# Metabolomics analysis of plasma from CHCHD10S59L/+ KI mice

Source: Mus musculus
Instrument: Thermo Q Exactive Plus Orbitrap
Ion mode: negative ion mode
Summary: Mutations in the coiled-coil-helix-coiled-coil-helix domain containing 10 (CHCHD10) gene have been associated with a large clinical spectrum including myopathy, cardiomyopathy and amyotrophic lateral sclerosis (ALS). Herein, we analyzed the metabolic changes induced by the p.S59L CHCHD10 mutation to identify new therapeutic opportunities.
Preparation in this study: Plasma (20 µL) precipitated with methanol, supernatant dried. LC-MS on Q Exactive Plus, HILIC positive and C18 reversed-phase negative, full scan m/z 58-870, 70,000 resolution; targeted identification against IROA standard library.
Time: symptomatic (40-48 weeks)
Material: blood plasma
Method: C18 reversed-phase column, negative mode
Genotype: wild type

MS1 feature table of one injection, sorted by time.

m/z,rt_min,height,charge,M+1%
211.894,1.22,5.1e5,-,-
710.980,1.22,4.3e5,1,49
137.891,1.22,3.9e5,-,-
281.055,1.22,3.3e5,-,-
124.893,1.22,3.3e5,-,-
425.033,1.22,3.2e5,-,-
672.063,1.22,2.6e5,-,-
412.991,1.22,2.4e5,-,-
417.928,1.22,2.4e5,-,-
141.867,1.22,2.4e5,-,-
343.004,1.23,7.3e5,-,-
187.977,1.23,5.9e5,-,-
286.993,1.23,5.1e5,-,-
234.976,1.23,4.5e5,-,-
113.925,1.23,4.1e5,-,-
161.856,1.23,3.8e5,-,-
187.041,1.23,3.0e5,-,-
126.904,1.23,3.0e5,-,-
126.997,1.23,2.9e5,-,-
249.881,1.23,2.9e5,-,-
234.820,1.23,2.2e5,-,-
267.945,1.23,1.2e6,-,-
116.920,1.23,1.1e6,-,-
229.972,1.23,1.0e6,-,-
103.919,1.23,9.9e5,-,-
188.949,1.23,8.9e5,-,-
376.021,1.23,7.4e5,-,-
179.055,1.23,6.6e5,-,-
269.088,1.23,6.2e5,-,-
605.157,1.23,4.6e5,-,-
228.916,1.23,3.2e5,-,-
577.973,1.23,3.1e5,-,-
263.009,1.23,2.9e5,-,-
251.882,1.23,2.8e5,-,-
288.998,1.23,2.8e5,-,-
230.914,1.23,2.6e5,-,-
371.002,1.23,2.5e5,-,-
463.955,1.23,2.1e5,-,-
145.050,1.23,2.0e5,-,-
420.917,1.23,2.0e5,-,-
